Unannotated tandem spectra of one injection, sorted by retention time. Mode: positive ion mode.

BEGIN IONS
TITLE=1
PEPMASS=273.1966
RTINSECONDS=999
145.1001 4
147.1180 4
159.1169 5
161.1330 7
173.1333 3
199.1489 4
213.1623 7
255.2112 100
END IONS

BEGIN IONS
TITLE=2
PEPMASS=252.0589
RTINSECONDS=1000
123.0452 100
134.1056 10
139.0421 7
161.0946 6
196.0995 7
206.1193 6
234.0228 6
234.1322 66
234.1708 8
252.0586 5
END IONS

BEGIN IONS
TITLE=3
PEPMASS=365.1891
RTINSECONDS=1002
123.1163 6
151.1115 12
167.1045 9
168.1088 4
198.1106 100
294.2159 13
319.0513 5
330.2588 6
347.2222 5
347.2425 5
END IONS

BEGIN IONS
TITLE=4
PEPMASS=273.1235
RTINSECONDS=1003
161.1324 4
185.1801 4
227.1310 3
245.1923 4
254.8675 4
255.1373 4
255.1654 3
255.2112 49
256.1485 6
273.1229 100
END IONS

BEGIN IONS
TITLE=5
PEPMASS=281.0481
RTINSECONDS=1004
187.1107 5
199.1489 11
203.1442 6
205.1219 22
217.1601 11
227.1423 15
235.1694 17
245.1549 61
263.1642 27
281.0519 100
END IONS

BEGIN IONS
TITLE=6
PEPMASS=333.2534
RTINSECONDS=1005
123.1162 27
195.1236 22
259.1745 19
275.1657 20
279.2299 100
287.1646 20
297.2388 18
315.1328 41
315.1850 21
315.2120 21
END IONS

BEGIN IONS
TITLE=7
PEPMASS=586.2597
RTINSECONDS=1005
215.1155 25
299.1327 29
324.1335 13
341.1520 7
384.1707 8
428.1732 100
444.1851 13
513.2088 11
513.2313 9
586.2581 21
END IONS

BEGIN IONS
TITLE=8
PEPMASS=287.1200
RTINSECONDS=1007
111.1133 2
199.1339 2
226.2158 72
251.1959 2
252.1516 2
269.1195 6
269.1744 4
269.2181 3
270.2426 14
287.1175 100
END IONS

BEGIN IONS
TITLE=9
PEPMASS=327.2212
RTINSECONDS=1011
195.1374 5
217.1966 5
273.1823 6
273.2532 7
291.1950 12
291.2681 7
292.1927 49
309.2112 6
309.2802 6
310.2003 100
END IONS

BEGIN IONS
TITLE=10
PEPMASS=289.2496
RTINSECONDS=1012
133.1007 14
135.1164 11
161.1299 11
197.1389 11
213.1587 12
235.1995 11
253.1959 78
271.2024 100
271.2465 16
289.2482 61
END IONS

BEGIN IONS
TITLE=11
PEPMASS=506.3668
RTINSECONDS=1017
95.0838 9
123.1143 13
149.1252 12
177.1586 14
217.1941 8
273.2513 34
273.2667 39
291.2705 100
453.3123 10
488.2733 8
END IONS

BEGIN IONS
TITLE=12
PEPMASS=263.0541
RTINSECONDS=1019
139.0384 34
170.1171 6
202.1404 16
203.1409 11
205.1248 18
217.1396 10
217.1528 8
245.1061 17
245.1532 32
263.0558 100
END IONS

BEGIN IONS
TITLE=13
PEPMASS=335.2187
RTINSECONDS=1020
202.1070 4
209.1328 4
227.1434 6
289.1045 3
299.1907 4
317.0964 3
317.1856 3
317.1982 7
317.2216 20
335.2206 100
END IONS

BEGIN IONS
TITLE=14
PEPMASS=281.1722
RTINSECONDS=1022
150.0274 16
151.1115 20
199.1496 23
205.1264 18
227.1394 39
235.0304 18
245.1567 61
263.0858 19
263.1548 18
281.1712 100
END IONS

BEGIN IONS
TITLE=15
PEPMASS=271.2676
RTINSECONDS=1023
143.0843 9
217.1975 9
229.2152 20
235.1535 31
240.2334 100
243.2087 8
253.0814 7
253.1589 40
253.1922 30
254.2479 18
END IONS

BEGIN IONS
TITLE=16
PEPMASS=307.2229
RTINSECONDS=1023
138.0511 8
197.1311 10
202.1112 9
217.1415 14
243.2050 11
253.1995 28
265.1975 7
271.2046 64
289.2180 53
307.2232 100
END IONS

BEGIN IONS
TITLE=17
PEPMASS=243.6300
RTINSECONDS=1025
71.0897 4
151.0749 4
155.0774 4
183.1100 4
196.1025 20
205.1060 56
214.1120 100
223.1181 59
END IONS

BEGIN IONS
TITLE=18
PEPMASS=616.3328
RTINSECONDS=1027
123.1169 2
159.0649 4
201.1053 3
201.1179 2
216.1185 12
258.1686 22
360.1679 28
386.1956 3
402.2117 30
616.3322 100
END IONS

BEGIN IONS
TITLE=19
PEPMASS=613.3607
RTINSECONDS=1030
123.1183 4
216.1232 29
289.2198 17
298.2146 5
307.2317 6
399.2515 47
535.4424 4
595.4357 9
595.4806 4
613.3671 100
END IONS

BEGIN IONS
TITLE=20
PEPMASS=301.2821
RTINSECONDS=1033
168.0046 3
213.0915 3
240.2314 100
241.0854 9
251.1284 3
259.0958 9
283.2399 6
301.2851 48
END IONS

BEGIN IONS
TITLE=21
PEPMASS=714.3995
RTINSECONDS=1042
227.0382 11
257.0432 7
332.1417 15
349.1460 14
366.1539 12
367.1592 23
384.1702 25
385.1683 100
413.1768 4
443.1687 14
END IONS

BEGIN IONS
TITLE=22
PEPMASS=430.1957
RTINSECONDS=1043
133.0642 85
134.0671 100
216.1221 33
227.0361 88
228.0465 36
338.1483 41
342.0067 37
366.1443 43
389.1665 98
430.1917 46
END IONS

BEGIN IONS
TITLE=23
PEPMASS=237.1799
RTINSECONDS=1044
95.0856 4
109.1002 3
121.0993 2
123.1187 3
177.1643 9
181.1231 5
201.1648 3
217.1414 34
219.1587 52
237.1833 100
END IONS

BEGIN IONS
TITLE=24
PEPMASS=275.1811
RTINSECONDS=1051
69.0727 7
113.0608 12
128.9558 4
141.0907 100
188.9894 5
202.1039 5
203.1689 6
229.1469 11
257.1932 11
257.2685 7
END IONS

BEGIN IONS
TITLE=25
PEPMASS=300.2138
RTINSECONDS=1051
123.1171 15
147.1396 17
189.1317 26
250.1550 15
254.1068 15
256.1270 22
258.2459 15
265.2211 30
282.0554 31
284.0493 100
END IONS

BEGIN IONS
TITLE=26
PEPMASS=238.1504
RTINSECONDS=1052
124.1110 18
124.1196 9
136.0542 27
180.0998 8
191.1428 44
192.1446 22
218.1460 40
220.1623 39
220.1820 9
238.1537 100
END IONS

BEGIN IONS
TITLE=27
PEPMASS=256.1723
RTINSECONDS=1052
140.0795 2
150.1362 3
152.1513 3
192.1454 2
194.1622 3
195.1384 16
196.1415 100
221.1923 2
238.1496 3
END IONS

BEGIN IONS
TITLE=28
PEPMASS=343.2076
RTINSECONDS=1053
151.1490 2
167.1390 2
195.1373 77
202.1014 2
237.1477 4
240.2319 75
253.1954 5
255.1586 100
307.2438 2
325.2481 4
END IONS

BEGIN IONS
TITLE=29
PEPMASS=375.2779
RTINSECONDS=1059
321.2451 3
321.2676 3
339.2598 6
355.2635 10
355.2752 4
357.2724 100
359.0746 2
373.2802 3
375.2803 26
END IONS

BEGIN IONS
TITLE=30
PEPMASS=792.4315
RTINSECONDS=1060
266.0568 35
366.1529 93
384.1673 100
408.1831 35
426.1876 71
444.1960 82
445.2057 53
462.2011 38
665.3373 94
774.4407 39
END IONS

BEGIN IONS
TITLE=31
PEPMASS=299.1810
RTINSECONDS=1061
151.1469 6
187.0001 6
195.1384 100
237.1482 6
257.2534 6
263.2115 9
267.0145 5
281.1722 12
281.2189 14
283.0515 51
END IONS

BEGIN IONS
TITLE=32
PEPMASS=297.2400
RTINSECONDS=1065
133.0643 24
163.1454 3
187.1520 3
205.1580 4
261.2206 6
265.0234 6
279.1316 3
279.2310 28
281.0518 100
297.2401 10
END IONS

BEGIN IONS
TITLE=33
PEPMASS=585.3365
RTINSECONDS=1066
123.1166 3
159.0661 2
202.1089 2
216.1236 46
298.2029 2
324.2148 4
371.2183 30
416.2252 2
538.3345 2
585.3402 100
END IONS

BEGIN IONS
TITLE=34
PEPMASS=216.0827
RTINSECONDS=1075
77.0404 5
128.1133 3
142.0026 5
142.9958 56
158.0306 3
159.0320 9
160.0231 100
170.0980 6
END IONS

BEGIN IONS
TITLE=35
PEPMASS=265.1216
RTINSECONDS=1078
91.0554 3
119.0866 2
135.0618 2
217.1406 100
219.1563 88
237.1679 3
245.1723 24
247.1158 4
247.1863 20
247.2450 2
END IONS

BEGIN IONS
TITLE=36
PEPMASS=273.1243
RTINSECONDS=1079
147.1196 2
158.0273 4
187.0801 3
190.9797 2
214.0878 11
215.2010 2
255.1023 23
255.1697 2
255.2106 10
273.1276 100
END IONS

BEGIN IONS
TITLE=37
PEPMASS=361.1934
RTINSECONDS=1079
271.2149 38
271.2885 25
273.1329 32
299.0493 18
307.2092 18
325.2514 67
326.2081 18
343.2294 45
343.2679 19
361.1909 100
END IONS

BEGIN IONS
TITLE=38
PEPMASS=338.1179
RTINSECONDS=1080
137.0902 3
155.0298 32
250.0724 9
270.2732 18
291.1175 100
293.1047 6
320.1305 10
332.3122 25
332.3290 7
338.1227 68
END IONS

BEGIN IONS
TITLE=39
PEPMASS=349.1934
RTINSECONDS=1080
123.1159 16
125.0940 7
145.0487 7
146.0583 11
170.1166 16
314.1483 6
314.1635 46
331.1757 6
332.1769 19
349.1980 100
END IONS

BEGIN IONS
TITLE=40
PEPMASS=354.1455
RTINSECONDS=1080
185.0387 25
222.1491 34
290.2141 8
307.1040 17
307.1585 65
318.2237 8
319.2360 27
336.2119 9
336.2589 13
354.1487 100
END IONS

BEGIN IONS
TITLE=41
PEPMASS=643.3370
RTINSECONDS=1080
123.1166 9
176.0940 4
216.1238 80
242.1460 4
260.1118 9
298.2023 7
382.2214 13
389.1872 5
429.2261 100
511.2952 8
END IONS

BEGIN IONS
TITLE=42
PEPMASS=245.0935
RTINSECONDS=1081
135.1137 74
139.1073 65
153.1292 86
157.0377 46
157.1234 52
158.0025 57
158.9680 46
163.0604 93
204.0164 100
227.1590 57
END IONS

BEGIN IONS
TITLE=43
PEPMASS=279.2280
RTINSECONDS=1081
120.0812 3
121.0809 2
149.0233 100
149.0986 2
166.0872 2
167.0908 4
205.0871 11
233.1364 3
261.1851 6
279.2304 13
END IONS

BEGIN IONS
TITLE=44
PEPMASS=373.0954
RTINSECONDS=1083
73.0498 7
252.9597 3
266.9950 9
267.9999 7
268.9976 48
270.9780 4
353.1892 4
355.0681 4
355.2635 24
357.0677 100
END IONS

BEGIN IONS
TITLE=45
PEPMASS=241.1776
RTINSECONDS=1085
97.0652 3
127.1123 4
135.1194 3
177.1602 11
183.0833 3
195.1742 22
223.1157 5
223.1665 12
223.1803 13
241.1777 100
END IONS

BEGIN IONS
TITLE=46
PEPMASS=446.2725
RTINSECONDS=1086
136.0616 15
147.0635 2
325.9913 2
341.0218 5
342.0211 22
342.0464 2
428.2687 8
430.0773 3
430.1015 2
446.2755 100
END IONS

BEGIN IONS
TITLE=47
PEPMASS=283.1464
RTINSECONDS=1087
119.0531 9
199.0543 100
201.0736 22
219.1583 10
247.1923 11
247.2344 17
255.1472 12
265.1803 31
265.2181 11
265.2559 22
END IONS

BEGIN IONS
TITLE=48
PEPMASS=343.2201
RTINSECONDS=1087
118.0845 13
132.1027 15
184.1342 25
198.1493 21
253.1946 100
271.2061 26
281.0460 8
307.2380 38
325.2517 74
343.2187 14
END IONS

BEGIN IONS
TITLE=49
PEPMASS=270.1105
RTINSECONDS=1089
105.0326 100
212.2364 26
217.1381 27
224.1618 11
229.0358 11
235.1795 13
252.0934 14
252.1981 33
253.0817 43
253.1775 26
END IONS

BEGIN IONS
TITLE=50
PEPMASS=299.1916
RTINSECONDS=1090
187.0004 10
202.1068 31
209.1845 7
215.0121 26
253.1183 9
257.0616 7
257.2468 20
281.0432 25
281.2593 8
283.0512 100
END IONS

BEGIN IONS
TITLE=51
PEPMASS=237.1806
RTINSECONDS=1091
91.0534 4
149.0423 2
167.1023 3
189.1078 3
191.1772 2
195.9327 3
215.1288 2
217.1409 62
219.1559 100
220.0540 7
END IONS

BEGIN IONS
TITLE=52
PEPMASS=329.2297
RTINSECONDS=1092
176.9836 18
188.1695 18
275.1951 29
275.2096 21
276.2146 18
283.1667 27
293.2014 39
293.2185 100
311.2274 71
329.2311 47
END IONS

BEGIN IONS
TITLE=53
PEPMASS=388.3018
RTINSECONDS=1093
105.0703 18
106.0723 10
121.0655 2
145.0487 4
266.9952 1
270.2797 17
352.2406 1
355.0795 7
370.2428 5
388.3057 100
END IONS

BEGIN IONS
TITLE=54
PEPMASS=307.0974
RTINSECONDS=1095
205.1201 4
217.1422 33
219.0471 100
219.1590 32
245.1725 8
247.1904 5
251.1212 6
265.1969 17
289.1833 12
289.2128 4
END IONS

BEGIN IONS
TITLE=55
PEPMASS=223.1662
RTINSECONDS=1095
135.0822 7
139.0367 9
149.0228 16
163.1490 12
167.1073 7
177.0550 21
187.1393 6
205.1559 13
207.0326 100
223.1696 78
END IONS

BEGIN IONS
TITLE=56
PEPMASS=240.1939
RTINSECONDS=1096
81.0727 6
95.0835 10
107.0851 10
126.9647 8
135.1154 17
153.1283 6
187.1495 30
222.1531 44
223.1704 100
240.1920 88
END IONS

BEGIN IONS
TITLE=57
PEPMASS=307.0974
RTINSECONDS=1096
141.0025 9
217.1416 33
217.1591 7
219.0492 100
219.1592 30
245.1679 9
247.1870 4
265.2048 15
268.2614 5
289.1700 5
END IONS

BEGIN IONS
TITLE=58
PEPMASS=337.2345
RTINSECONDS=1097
147.1105 5
207.1374 7
217.1453 5
255.2141 8
263.1601 6
273.2229 12
291.2327 15
301.2203 43
319.2270 100
337.2325 61
END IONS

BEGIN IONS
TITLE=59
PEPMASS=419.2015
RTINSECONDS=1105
71.0866 46
149.0230 100
167.0279 18
373.1877 79
END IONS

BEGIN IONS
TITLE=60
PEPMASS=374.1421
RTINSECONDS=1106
97.0302 8
137.0924 7
153.0909 8
184.0963 13
268.0057 11
268.9992 19
269.9994 37
356.0814 5
356.2892 20
358.0719 100
END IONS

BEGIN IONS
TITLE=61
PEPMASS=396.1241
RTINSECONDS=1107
136.0594 3
168.0359 6
213.0387 100
224.2075 5
297.0851 6
308.0861 4
349.1267 94
351.1088 14
378.1259 3
378.2997 7
END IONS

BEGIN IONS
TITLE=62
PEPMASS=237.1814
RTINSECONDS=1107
95.0860 8
109.1018 7
145.1021 3
191.1847 4
195.0932 3
201.1636 7
217.1405 72
219.0981 4
219.1572 100
237.1823 62
END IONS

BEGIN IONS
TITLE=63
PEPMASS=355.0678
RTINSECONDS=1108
147.1149 5
159.0564 10
175.0504 7
197.1267 5
266.9991 37
281.0475 6
319.1964 5
319.2249 5
337.1981 14
355.0727 100
END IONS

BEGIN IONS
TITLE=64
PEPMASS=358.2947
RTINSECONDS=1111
227.0862 16
255.1760 17
277.2187 34
287.2467 18
304.2534 19
322.1799 34
322.1906 34
338.1942 20
340.1877 69
358.2896 100
END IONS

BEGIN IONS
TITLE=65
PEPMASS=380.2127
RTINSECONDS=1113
105.0340 10
187.1104 22
188.1193 7
263.1367 7
278.1542 21
334.2377 8
351.1858 100
362.1898 8
362.2755 7
380.2109 31
END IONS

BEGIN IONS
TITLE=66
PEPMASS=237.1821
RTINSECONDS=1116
81.0731 6
95.0869 13
109.1034 10
135.0659 5
135.1137 6
159.1208 7
201.1712 13
217.1405 97
219.1537 100
237.1849 88
END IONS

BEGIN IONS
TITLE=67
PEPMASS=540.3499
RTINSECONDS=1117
123.1186 3
159.0624 2
202.1072 4
216.1221 17
242.1287 2
286.1988 3
290.0940 2
326.2349 31
335.2055 2
540.3522 100
END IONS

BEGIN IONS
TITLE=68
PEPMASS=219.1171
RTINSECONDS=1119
91.0548 2
135.0605 1
161.1323 2
173.0106 2
173.0763 1
175.0962 5
191.0894 35
203.1413 3
217.1412 22
219.1209 100
END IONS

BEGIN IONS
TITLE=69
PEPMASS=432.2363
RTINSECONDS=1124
105.0695 100
121.0635 32
133.0664 20
134.0684 18
147.0597 11
203.0648 8
267.1229 28
289.2103 10
387.1798 95
387.2131 11
END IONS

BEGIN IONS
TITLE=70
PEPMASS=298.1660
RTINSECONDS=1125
99.0448 29
134.0693 5
262.2160 7
266.0302 4
280.2293 18
280.2429 8
281.0502 6
281.1442 3
282.0515 100
298.1697 3
END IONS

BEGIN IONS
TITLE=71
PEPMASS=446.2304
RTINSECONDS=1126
60.0576 23
119.0871 8
147.0673 11
295.1141 6
326.0019 6
341.0045 8
341.0227 22
342.0202 100
430.0882 21
446.2302 7
END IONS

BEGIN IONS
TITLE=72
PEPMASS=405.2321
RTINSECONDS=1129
105.0705 94
106.0739 46
121.0652 53
122.0682 29
129.0552 10
147.0652 21
267.1250 18
268.1284 38
370.1741 10
388.1854 100
END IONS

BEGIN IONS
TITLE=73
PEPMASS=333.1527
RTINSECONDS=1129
122.0796 13
159.0667 100
201.1138 45
220.1336 24
269.1981 15
279.1775 14
280.2365 36
280.2543 19
297.2048 15
315.1954 21
END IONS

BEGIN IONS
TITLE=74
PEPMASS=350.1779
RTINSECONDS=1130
99.0456 5
101.0276 5
113.0580 5
141.0908 7
145.0466 13
159.0656 100
196.1756 7
201.1132 56
309.1016 6
333.2295 10
END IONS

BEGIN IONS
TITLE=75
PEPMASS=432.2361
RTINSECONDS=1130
105.0688 84
111.0434 5
121.0648 31
129.0563 8
133.0657 17
147.0653 8
267.1285 39
387.1772 100
414.2827 7
432.2362 51
END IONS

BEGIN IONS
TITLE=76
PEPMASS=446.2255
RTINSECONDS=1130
60.0583 19
147.0668 5
149.0626 5
341.0175 20
341.0375 5
342.0199 100
428.2870 5
429.1896 5
430.0760 6
430.1075 6
END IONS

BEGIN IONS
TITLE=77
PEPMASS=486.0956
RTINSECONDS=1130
169.9677 69
233.9985 54
245.9876 34
247.0067 100
260.0132 39
264.0157 17
277.0078 22
290.0336 22
327.1737 22
440.1121 23
END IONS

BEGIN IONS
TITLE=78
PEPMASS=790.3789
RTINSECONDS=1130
105.0719 44
121.0666 15
121.0779 3
147.0638 8
267.1239 25
267.1352 9
369.1607 8
387.1799 100
END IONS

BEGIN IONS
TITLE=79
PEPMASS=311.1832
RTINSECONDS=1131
177.1293 5
179.1053 7
237.1148 5
239.1772 5
247.2048 10
257.1893 24
265.1798 21
275.2011 100
293.1803 40
293.2139 29
END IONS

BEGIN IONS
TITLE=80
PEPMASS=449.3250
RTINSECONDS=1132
133.0625 18
255.2136 32
273.2194 46
298.1299 16
355.2650 37
373.2839 30
393.0907 20
413.3135 42
431.3043 50
431.3250 100
END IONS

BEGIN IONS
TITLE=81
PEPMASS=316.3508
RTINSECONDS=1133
88.0768 28
106.0869 100
298.3109 52
END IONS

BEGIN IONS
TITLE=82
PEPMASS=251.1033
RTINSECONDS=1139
75.0276 7
105.0345 29
129.0730 4
139.0401 6
145.0655 2
149.0228 3
215.1259 3
223.1129 26
233.1359 100
END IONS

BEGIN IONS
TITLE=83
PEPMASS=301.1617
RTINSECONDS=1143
113.0582 95
163.0728 88
181.1206 74
209.1161 37
227.1277 31
241.1472 88
255.2106 100
255.2281 27
269.1365 70
283.1991 55
END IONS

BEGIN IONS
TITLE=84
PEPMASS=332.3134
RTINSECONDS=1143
122.0814 2
137.1313 2
147.1195 2
149.1329 2
163.1486 2
243.2116 4
261.2208 7
279.2330 100
297.2413 13
315.2565 4
END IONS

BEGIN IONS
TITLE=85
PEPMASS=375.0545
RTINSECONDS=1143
271.0015 35
279.2328 30
281.0992 12
281.1118 17
291.1886 20
353.1956 14
357.0666 33
359.0549 16
359.0695 100
373.1680 40
END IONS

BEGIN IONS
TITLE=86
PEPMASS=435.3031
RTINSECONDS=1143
60.0573 30
337.2279 5
358.2534 2
375.0695 2
376.2617 71
376.2946 2
377.2805 2
399.1951 2
435.3041 100
END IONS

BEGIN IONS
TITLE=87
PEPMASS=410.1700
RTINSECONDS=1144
234.0672 5
239.0739 4
351.1677 8
353.2132 2
364.1703 100
369.1734 40
410.1697 14
END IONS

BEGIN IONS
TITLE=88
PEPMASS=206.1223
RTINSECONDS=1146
140.0811 4
150.0268 4
158.9713 4
159.0919 16
167.0386 7
168.0992 39
169.0483 10
177.1024 100
181.0558 14
186.1102 17
END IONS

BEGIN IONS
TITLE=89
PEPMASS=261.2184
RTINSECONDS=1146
133.1003 21
147.1228 37
163.1485 37
173.1304 22
177.1673 15
187.1490 13
218.1433 74
220.1678 45
243.2021 35
243.2159 100
END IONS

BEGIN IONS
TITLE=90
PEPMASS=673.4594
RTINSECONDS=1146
323.1967 35
339.2132 16
341.2080 50
359.1739 8
359.2174 79
581.4178 7
599.4279 14
617.4410 50
635.4443 8
653.4573 100
END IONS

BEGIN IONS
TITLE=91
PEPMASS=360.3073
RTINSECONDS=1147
272.2604 27
279.2219 4
298.3139 31
322.1849 33
324.2006 86
325.1928 12
340.2115 17
342.1911 26
342.2184 100
END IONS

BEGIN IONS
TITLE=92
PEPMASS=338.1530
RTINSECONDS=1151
123.1161 3
124.1120 6
136.0525 2
138.0495 35
164.0667 2
220.1270 1
242.1398 12
297.1140 1
320.2280 4
338.1533 100
END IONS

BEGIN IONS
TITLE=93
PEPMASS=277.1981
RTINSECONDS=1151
91.0545 7
117.0748 34
135.1182 6
151.1111 6
163.1115 8
213.1037 10
217.1426 100
219.1567 56
221.1508 6
259.2085 17
END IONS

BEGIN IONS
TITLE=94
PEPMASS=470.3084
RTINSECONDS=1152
57.0720 2
142.1214 13
156.1412 4
297.1506 9
328.9680 2
353.1992 2
370.2103 7
370.2278 29
376.2743 4
470.3031 100
END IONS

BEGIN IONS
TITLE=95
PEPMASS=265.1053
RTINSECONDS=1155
91.0555 3
127.0395 2
135.0632 2
149.0783 3
187.0980 2
217.1418 100
219.1571 92
237.1672 4
245.1728 30
247.1889 17
END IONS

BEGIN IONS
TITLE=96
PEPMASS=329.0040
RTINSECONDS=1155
98.9848 100
174.9926 89
176.9905 57
250.9990 15
252.9898 23
253.0040 41
276.2030 34
294.2315 9
311.1971 10
329.0008 11
END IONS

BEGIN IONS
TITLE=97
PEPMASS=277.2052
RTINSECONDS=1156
93.0371 6
107.0854 8
117.0734 28
149.1285 8
173.0106 5
185.1331 11
217.1419 100
219.1579 46
259.1255 5
259.2032 25
END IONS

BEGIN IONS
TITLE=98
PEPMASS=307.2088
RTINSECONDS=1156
135.0619 5
217.1419 100
219.1583 86
245.1717 15
245.1891 5
247.1880 26
265.1961 39
271.2510 4
289.2165 5
307.2084 100
END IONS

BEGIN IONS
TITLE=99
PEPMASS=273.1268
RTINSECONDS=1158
123.1151 4
149.1302 8
163.1480 11
191.1884 5
199.1501 5
203.1817 3
213.1612 3
215.1805 3
255.2116 41
273.1276 100
END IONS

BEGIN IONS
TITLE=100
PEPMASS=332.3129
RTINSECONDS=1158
139.1102 3
155.1076 4
171.1019 5
185.1150 6
209.1542 3
243.2140 3
261.2218 11
279.2342 100
284.2999 3
297.2449 18
END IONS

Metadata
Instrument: TripleTOF 5600
Preparation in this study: Cell-free supernatant lyophilized, extracted with cold acetone, resuspended in water:acetonitrile 95:5. Phenyl-Hexyl nanoLC, TripleTOF 5600+ ESI positive, data-dependent acquisition.
Run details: treatment: 1 M NaCl (optimal); run type: medium control; method: TripleTOF 5600+ positive, Phenyl-Hexyl nanoLC; material: culture medium
Dataset: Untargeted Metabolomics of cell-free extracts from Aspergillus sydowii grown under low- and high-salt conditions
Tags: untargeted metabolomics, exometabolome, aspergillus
